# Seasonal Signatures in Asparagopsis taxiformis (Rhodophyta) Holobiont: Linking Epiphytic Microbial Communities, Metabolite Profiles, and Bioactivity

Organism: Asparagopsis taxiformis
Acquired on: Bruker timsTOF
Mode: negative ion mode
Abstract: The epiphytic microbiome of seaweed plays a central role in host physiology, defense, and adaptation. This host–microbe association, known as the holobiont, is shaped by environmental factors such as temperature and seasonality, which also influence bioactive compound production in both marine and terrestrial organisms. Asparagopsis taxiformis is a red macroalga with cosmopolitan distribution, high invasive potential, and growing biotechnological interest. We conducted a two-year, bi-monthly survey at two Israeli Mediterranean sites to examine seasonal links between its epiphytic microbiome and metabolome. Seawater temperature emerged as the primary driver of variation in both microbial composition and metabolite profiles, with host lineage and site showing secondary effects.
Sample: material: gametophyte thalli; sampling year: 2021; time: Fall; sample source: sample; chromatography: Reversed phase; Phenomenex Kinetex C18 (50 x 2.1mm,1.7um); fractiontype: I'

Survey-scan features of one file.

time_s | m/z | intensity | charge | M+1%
611 | 734.3117 | 2.3e3 | - | -
611 | 833.5421 | 1.8e3 | - | -
611 | 554.5147 | 1.7e3 | - | -
611 | 525.4627 | 1.6e3 | - | -
613 | 456.2733 | 2.5e3 | - | -
613 | 626.2701 | 2.4e3 | - | -
615 | 450.8703 | 2.1e3 | - | -
619 | 853.4873 | 2.2e3 | - | -
619 | 851.4920 | 2.0e3 | - | -
619 | 725.4537 | 1.1e3 | - | -
621 | 731.3200 | 3.1e3 | - | -
621 | 733.3183 | 2.0e3 | - | -
621 | 741.3488 | 2.0e3 | - | -
621 | 755.3651 | 1.9e3 | - | -
621 | 236.1056 | 1.5e3 | - | -
622 | 536.3833 | 2.8e3 | - | -
622 | 517.2872 | 2.6e3 | - | -
622 | 405.0367 | 2.5e3 | - | -
622 | 678.2768 | 2.1e3 | - | -
622 | 677.2796 | 1.9e3 | - | -
622 | 804.5756 | 1.8e3 | - | -
622 | 768.5983 | 1.7e3 | - | -
622 | 695.3445 | 1.6e3 | - | -
622 | 814.6040 | 1.5e3 | - | -
622 | 556.3025 | 1.5e3 | - | -
624 | 828.6204 | 2.6e3 | - | -
624 | 809.5402 | 2.5e3 | - | -
624 | 657.4727 | 2.2e3 | - | -
624 | 367.2619 | 2.2e3 | - | -
624 | 677.5045 | 1.9e3 | - | -
624 | 172.9104 | 1.8e3 | - | -
628 | 214.8352 | 3.0e3 | - | -
628 | 851.4988 | 2.1e3 | - | -
628 | 871.5564 | 2.0e3 | - | -
628 | 927.4697 | 1.8e3 | - | -
628 | 582.3588 | 1.5e3 | - | -
628 | 294.1794 | 1.5e3 | - | -
628 | 679.2753 | 1.4e3 | - | -
630 | 223.0284 | 1.8e3 | - | -
630 | 489.3799 | 1.2e3 | - | -
632 | 671.4922 | 3.0e3 | - | -
632 | 961.6080 | 2.4e3 | - | -
632 | 696.4776 | 1.8e3 | - | -
634 | 619.4225 | 2.9e3 | - | -
634 | 699.5061 | 1.9e3 | - | -
634 | 662.3282 | 1.8e3 | - | -
634 | 951.5819 | 1.7e3 | - | -
634 | 570.5102 | 1.5e3 | - | -
634 | 777.5502 | 1.5e3 | - | -
634 | 299.2591 | 1.4e3 | - | -
635 | 833.6761 | 2.8e3 | - | -
635 | 357.0146 | 2.2e3 | - | -
635 | 781.5116 | 1.3e3 | - | -
637 | 824.5568 | 3.2e3 | - | -
637 | 515.2815 | 2.8e3 | - | -
637 | 710.2649 | 1.4e3 | - | -
637 | 220.1469 | 1.4e3 | - | -
639 | 736.2895 | 2.8e3 | - | -
639 | 463.8792 | 1.9e3 | - | -
639 | 751.5358 | 1.6e3 | - | -
639 | 553.3128 | 1.4e3 | - | -
641 | 749.5346 | 3.0e3 | - | -
641 | 459.3269 | 2.7e3 | - | -
641 | 549.4228 | 2.5e3 | - | -
641 | 665.4893 | 2.0e3 | - | -
641 | 419.2999 | 1.3e3 | - | -
641 | 673.2954 | 1.2e3 | - | -
643 | 611.3834 | 2.5e3 | - | -
643 | 732.3270 | 2.1e3 | - | -
643 | 487.2681 | 1.9e3 | - | -
643 | 277.1825 | 1.8e3 | - | -
643 | 129.0558 | 1.6e3 | - | -
643 | 468.2339 | 1.2e3 | - | -
644 | 815.5879 | 2.9e3 | 1 | 53
644 | 609.4372 | 2.3e3 | - | -
644 | 194.9059 | 2.1e3 | - | -
644 | 725.5189 | 2.0e3 | - | -
644 | 691.5184 | 1.8e3 | - | -
644 | 645.5143 | 1.7e3 | - | -
644 | 517.2822 | 1.6e3 | - | -
644 | 739.4707 | 1.6e3 | - | -
644 | 511.2602 | 1.6e3 | - | -
644 | 486.2723 | 1.5e3 | - | -
644 | 345.2834 | 1.5e3 | - | -
644 | 171.1027 | 1.3e3 | - | -
644 | 539.3914 | 1.3e3 | - | -
646 | 761.4979 | 3.1e3 | - | -
646 | 585.3600 | 2.3e3 | - | -
646 | 174.8410 | 2.3e3 | - | -
646 | 199.1704 | 2.2e3 | - | -
646 | 343.2677 | 2.1e3 | - | -
646 | 421.1488 | 1.9e3 | - | -
646 | 121.0296 | 1.8e3 | - | -
646 | 555.3100 | 1.3e3 | - | -
646 | 171.1390 | 1.2e3 | - | -
648 | 746.3456 | 3.2e3 | - | -
648 | 537.3951 | 3.1e3 | - | -
648 | 756.5262 | 2.3e3 | 1 | 69
648 | 755.5268 | 2.3e3 | - | -
648 | 124.9915 | 2.2e3 | - | -
648 | 562.4401 | 1.9e3 | - | -
648 | 614.5349 | 1.7e3 | - | -
648 | 723.4992 | 1.7e3 | - | -
648 | 742.6209 | 1.5e3 | - | -
648 | 734.5893 | 1.2e3 | - | -
650 | 1211.7529 | 2.5e3 | 1 | 90
650 | 232.9248 | 2.2e3 | - | -
650 | 669.6040 | 2.2e3 | 1 | 54
650 | 718.6939 | 1.7e3 | - | -
650 | 719.1643 | 1.7e3 | - | -
650 | 765.5556 | 1.6e3 | - | -
650 | 657.3355 | 1.6e3 | - | -
650 | 618.2807 | 1.2e3 | - | -
652 | 732.5915 | 3.1e3 | - | -
652 | 363.1847 | 2.7e3 | - | -
652 | 846.6369 | 2.1e3 | - | -
652 | 425.1851 | 2.0e3 | - | -
652 | 719.0655 | 1.8e3 | - | -
652 | 718.8975 | 1.8e3 | - | -
652 | 870.5312 | 1.7e3 | - | -
652 | 174.0773 | 1.7e3 | - | -
652 | 433.2631 | 1.7e3 | - | -
652 | 718.7687 | 1.7e3 | - | -
652 | 718.9273 | 1.6e3 | - | -
652 | 455.2706 | 1.6e3 | - | -
652 | 755.4259 | 1.5e3 | - | -
652 | 469.2865 | 1.5e3 | - | -
652 | 435.2975 | 1.4e3 | - | -
652 | 718.7944 | 1.3e3 | 3 | 117
652 | 359.2622 | 1.3e3 | - | -
654 | 418.3432 | 2.5e3 | - | -
654 | 945.4752 | 2.4e3 | - | -
654 | 825.5306 | 2.3e3 | - | -
654 | 311.1175 | 2.2e3 | - | -
654 | 647.3054 | 2.2e3 | - | -
654 | 731.4366 | 2.1e3 | - | -
654 | 644.5745 | 1.8e3 | - | -
654 | 531.3729 | 1.8e3 | - | -
654 | 862.5025 | 1.6e3 | - | -
654 | 625.3992 | 1.6e3 | - | -
654 | 719.7792 | 1.6e3 | - | -
654 | 719.8139 | 1.5e3 | - | -
654 | 806.5112 | 1.5e3 | - | -
654 | 671.3494 | 1.2e3 | - | -
656 | 485.2711 | 2.9e3 | - | -
656 | 735.5247 | 2.9e3 | 1 | 65
656 | 443.1415 | 2.6e3 | - | -
656 | 867.5328 | 2.5e3 | - | -
656 | 569.2825 | 2.2e3 | - | -
656 | 706.5243 | 1.7e3 | - | -
656 | 779.5726 | 1.6e3 | - | -
658 | 506.8968 | 2.9e3 | - | -
658 | 893.4711 | 2.3e3 | 1 | 70
658 | 284.2625 | 2.2e3 | - | -
658 | 774.6354 | 1.4e3 | - | -
660 | 365.2185 | 2.9e3 | - | -
660 | 288.7787 | 2.7e3 | - | -
660 | 845.6357 | 2.6e3 | - | -
660 | 614.3572 | 2.3e3 | 1 | 58
660 | 724.4562 | 2.3e3 | 1 | 62
660 | 115.9207 | 2.2e3 | - | -
660 | 763.5773 | 2.1e3 | - | -
660 | 606.4472 | 1.2e3 | - | -
661 | 383.1747 | 2.5e3 | - | -
661 | 158.9391 | 2.2e3 | - | -
661 | 673.5050 | 2.0e3 | - | -
661 | 528.4501 | 1.6e3 | - | -
661 | 722.4215 | 1.6e3 | - | -
663 | 644.5467 | 2.7e3 | - | -
663 | 100.9262 | 1.9e3 | - | -
663 | 600.4993 | 1.4e3 | - | -
665 | 141.0169 | 2.9e3 | - | -
665 | 634.5180 | 2.9e3 | 1 | 51
665 | 997.4289 | 2.2e3 | - | -
665 | 237.0986 | 2.2e3 | - | -
665 | 658.5624 | 2.1e3 | - | -
665 | 436.8548 | 1.8e3 | - | -
666 | 714.6241 | 2.5e3 | - | -
666 | 170.8451 | 2.2e3 | - | -
666 | 948.4074 | 2.1e3 | - | -
666 | 172.9107 | 1.7e3 | - | -
666 | 613.5039 | 1.6e3 | - | -
668 | 144.9648 | 2.1e3 | - | -
668 | 877.6047 | 2.1e3 | - | -
668 | 127.0013 | 2.0e3 | - | -
668 | 801.5722 | 1.8e3 | - | -
668 | 196.8430 | 1.4e3 | - | -
669 | 627.5199 | 2.6e3 | - | -
669 | 760.6199 | 2.2e3 | - | -
669 | 847.5570 | 1.7e3 | - | -
669 | 123.9021 | 1.5e3 | - | -
669 | 171.1026 | 1.5e3 | - | -
669 | 571.3260 | 1.3e3 | - | -
671 | 595.4939 | 3.0e3 | - | -
671 | 861.5720 | 2.7e3 | - | -
671 | 553.4830 | 2.1e3 | - | -
671 | 798.5537 | 1.7e3 | - | -
671 | 657.3352 | 1.3e3 | - | -
671 | 294.1790 | 1.1e3 | - | -
672 | 831.5831 | 2.2e3 | - | -
672 | 232.9250 | 1.5e3 | - | -
672 | 683.6369 | 1.5e3 | - | -
674 | 759.6168 | 2.8e3 | - | -
674 | 799.5566 | 1.9e3 | - | -
674 | 570.3312 | 1.1e3 | - | -
675 | 326.2702 | 2.1e3 | - | -
675 | 612.4111 | 1.5e3 | - | -
676 | 680.3180 | 2.1e3 | - | -
678 | 496.2815 | 3.0e3 | - | -
678 | 332.2956 | 1.5e3 | - | -
678 | 221.1548 | 1.2e3 | - | -
679 | 437.4006 | 2.6e3 | - | -
679 | 556.3007 | 2.2e3 | - | -
679 | 405.0367 | 2.1e3 | - | -
679 | 391.0212 | 1.9e3 | - | -
679 | 543.4416 | 1.6e3 | - | -
680 | 138.9400 | 2.1e3 | - | -
684 | 578.5156 | 2.5e3 | - | -
684 | 140.9379 | 2.3e3 | - | -
684 | 614.4925 | 2.1e3 | - | -
688 | 720.2973 | 2.0e3 | - | -
691 | 973.5653 | 3.0e3 | 1 | 58
691 | 937.5882 | 1.9e3 | - | -
694 | 316.8896 | 2.3e3 | - | -
694 | 234.9210 | 1.6e3 | - | -
695 | 314.8945 | 1.6e3 | - | -
695 | 290.9039 | 1.4e3 | - | -
695 | 813.5720 | 1.4e3 | - | -
698 | 156.9435 | 1.8e3 | - | -
698 | 374.8607 | 1.3e3 | - | -
699 | 239.9119 | 2.8e3 | - | -
699 | 174.9540 | 2.0e3 | - | -
700 | 440.8142 | 1.6e3 | - | -
702 | 300.8753 | 2.8e3 | - | -
702 | 174.8874 | 2.2e3 | - | -
702 | 436.8215 | 1.8e3 | - | -
702 | 438.8187 | 1.4e3 | - | -
702 | 382.8423 | 1.4e3 | - | -
703 | 378.8520 | 2.8e3 | - | -
703 | 416.8149 | 2.5e3 | - | -
703 | 380.8480 | 1.9e3 | - | -
703 | 201.8934 | 1.8e3 | - | -
703 | 418.8111 | 1.5e3 | - | -
703 | 384.8360 | 1.5e3 | - | -
704 | 132.9003 | 2.6e3 | - | -
704 | 356.8486 | 2.0e3 | - | -
704 | 303.0356 | 1.2e3 | - | -
706 | 134.9732 | 2.3e3 | - | -
706 | 137.8919 | 1.7e3 | - | -
708 | 156.9550 | 1.3e3 | - | -
711 | 248.8954 | 1.8e3 | - | -
713 | 180.9266 | 2.6e3 | - | -
713 | 288.8885 | 1.6e3 | - | -
714 | 410.8227 | 1.3e3 | - | -
715 | 119.9470 | 1.3e3 | - | -
716 | 116.9727 | 2.3e3 | - | -
717 | 564.7932 | 1.5e3 | - | -
719 | 458.8274 | 2.6e3 | - | -
719 | 226.8306 | 2.4e3 | - | -
719 | 498.8203 | 1.5e3 | - | -
719 | 328.8904 | 1.3e3 | - | -
720 | 120.9489 | 1.4e3 | - | -
721 | 253.0934 | 1.5e3 | - | -
722 | 240.8713 | 2.2e3 | - | -
722 | 160.8929 | 1.3e3 | - | -
722 | 159.8938 | 1.3e3 | - | -
724 | 840.6990 | 1.6e3 | - | -
725 | 375.8554 | 2.8e3 | - | -
725 | 456.8042 | 2.6e3 | - | -
725 | 238.8704 | 1.6e3 | - | -
725 | 237.8714 | 1.4e3 | - | -
725 | 450.8313 | 1.3e3 | - | -
726 | 350.8394 | 2.7e3 | - | -
726 | 162.8936 | 2.1e3 | - | -
726 | 540.8203 | 2.0e3 | - | -
726 | 234.8724 | 1.6e3 | - | -
726 | 626.7917 | 1.3e3 | - | -
727 | 166.9575 | 1.7e3 | - | -
729 | 628.7716 | 2.3e3 | - | -
729 | 192.9116 | 2.0e3 | - | -
729 | 746.7423 | 1.5e3 | - | -
729 | 425.8495 | 1.5e3 | - | -
729 | 758.7520 | 1.4e3 | - | -
730 | 310.9353 | 2.8e3 | - | -
730 | 115.9206 | 1.9e3 | - | -
731 | 390.8321 | 2.4e3 | - | -
731 | 482.8712 | 2.0e3 | - | -
731 | 428.8573 | 1.7e3 | - | -
731 | 771.7437 | 1.7e3 | - | -
731 | 496.7964 | 1.3e3 | - | -
732 | 138.9106 | 2.9e3 | - | -
732 | 640.7815 | 2.5e3 | - | -
732 | 652.7899 | 1.4e3 | - | -
732 | 534.8185 | 1.4e3 | - | -
733 | 685.7768 | 2.8e3 | - | -
733 | 522.8063 | 2.7e3 | - | -
733 | 246.9428 | 2.6e3 | - | -
733 | 587.7994 | 1.9e3 | - | -
733 | 364.8774 | 1.7e3 | - | -
733 | 160.9497 | 1.3e3 | - | -
733 | 726.7487 | 1.2e3 | - | -
733 | 401.3718 | 1.2e3 | - | -
734 | 434.8547 | 3.1e3 | - | -
734 | 562.8002 | 2.2e3 | - | -
734 | 474.8483 | 2.2e3 | - | -
734 | 620.7853 | 2.1e3 | - | -
734 | 930.6894 | 2.0e3 | - | -
734 | 734.7356 | 1.7e3 | - | -
734 | 738.7584 | 1.5e3 | - | -
734 | 693.7642 | 1.4e3 | - | -
735 | 559.8154 | 2.7e3 | - | -
735 | 355.8740 | 2.1e3 | - | -
735 | 395.8508 | 1.9e3 | - | -
735 | 368.8847 | 1.8e3 | - | -
735 | 673.7671 | 1.6e3 | - | -
735 | 662.7691 | 1.5e3 | - | -
735 | 470.8412 | 1.3e3 | - | -
735 | 641.7779 | 1.3e3 | - | -
736 | 184.9683 | 1.9e3 | - | -
736 | 428.8381 | 1.7e3 | - | -
736 | 381.8746 | 1.5e3 | - | -
737 | 384.8762 | 3.2e3 | - | -
737 | 284.8677 | 2.7e3 | - | -
737 | 646.7869 | 1.7e3 | - | -
737 | 328.8880 | 1.7e3 | - | -
737 | 351.8913 | 1.5e3 | - | -
737 | 596.7853 | 1.5e3 | - | -
738 | 373.8857 | 2.0e3 | - | -
739 | 178.9030 | 3.0e3 | - | -
739 | 204.9708 | 2.4e3 | - | -
741 | 156.9212 | 2.0e3 | - | -
743 | 270.9428 | 2.7e3 | - | -
743 | 436.8421 | 2.3e3 | - | -
743 | 476.8372 | 1.4e3 | - | -
743 | 556.7985 | 1.4e3 | - | -
745 | 428.8521 | 1.3e3 | - | -
746 | 370.8728 | 2.2e3 | - | -
746 | 273.8830 | 1.1e3 | - | -
747 | 564.7925 | 1.6e3 | - | -
747 | 330.8800 | 1.4e3 | - | -
748 | 396.8609 | 1.3e3 | - | -
749 | 178.9631 | 1.5e3 | - | -
753 | 142.9962 | 1.6e3 | - | -
753 | 450.8329 | 1.2e3 | - | -
754 | 364.8740 | 1.3e3 | - | -
755 | 328.8839 | 2.0e3 | - | -
760 | 500.8147 | 1.4e3 | - | -
762 | 264.9086 | 2.2e3 | - | -
767 | 154.9475 | 2.0e3 | - | -
769 | 224.9161 | 1.7e3 | - | -
775 | 172.9582 | 1.2e3 | - | -
777 | 118.9515 | 1.2e3 | - | -
788 | 246.9304 | 1.1e3 | - | -
793 | 364.8736 | 1.2e3 | - | -
802 | 718.3139 | 1.3e3 | - | -
807 | 224.9162 | 1.4e3 | - | -
807 | 196.9038 | 1.2e3 | - | -
808 | 436.8411 | 1.1e3 | - | -
810 | 156.9434 | 1.8e3 | - | -
812 | 306.8977 | 1.8e3 | - | -
812 | 291.8963 | 1.8e3 | - | -
813 | 344.8780 | 1.7e3 | - | -
813 | 246.9304 | 1.6e3 | - | -
813 | 311.8926 | 1.5e3 | - | -
814 | 500.8154 | 2.2e3 | - | -
814 | 417.8577 | 1.5e3 | - | -
814 | 458.8280 | 1.2e3 | - | -
815 | 612.7964 | 1.6e3 | - | -
815 | 262.9076 | 1.5e3 | - | -
815 | 416.8995 | 1.4e3 | - | -
815 | 522.8060 | 1.3e3 | - | -
816 | 166.9575 | 2.0e3 | - | -
816 | 347.8864 | 1.7e3 | - | -
816 | 367.8823 | 1.7e3 | - | -
817 | 456.8348 | 2.2e3 | - | -
817 | 364.8749 | 2.1e3 | - | -
818 | 410.8257 | 1.2e3 | - | -
820 | 184.9685 | 1.5e3 | - | -
821 | 310.9353 | 1.9e3 | - | -
823 | 512.9818 | 2.3e3 | - | -
823 | 343.0631 | 1.8e3 | - | -
823 | 339.0030 | 1.8e3 | - | -
823 | 321.0812 | 1.6e3 | - | -
823 | 578.9530 | 1.6e3 | - | -
823 | 447.0087 | 1.6e3 | - | -
824 | 407.0167 | 2.5e3 | - | -
824 | 341.0450 | 2.2e3 | - | -
824 | 355.1503 | 1.9e3 | - | -
824 | 461.1150 | 1.8e3 | - | -
824 | 472.9888 | 1.4e3 | - | -
827 | 161.1004 | 1.5e3 | - | -
828 | 244.9062 | 2.8e3 | - | -
829 | 288.8877 | 2.5e3 | - | -
829 | 350.8396 | 1.6e3 | - | -
830 | 253.0936 | 1.1e3 | - | -
831 | 284.8677 | 2.0e3 | - | -
831 | 118.9519 | 1.7e3 | - | -
831 | 546.8253 | 1.3e3 | - | -
832 | 246.9426 | 1.6e3 | - | -
833 | 156.9212 | 2.1e3 | - | -
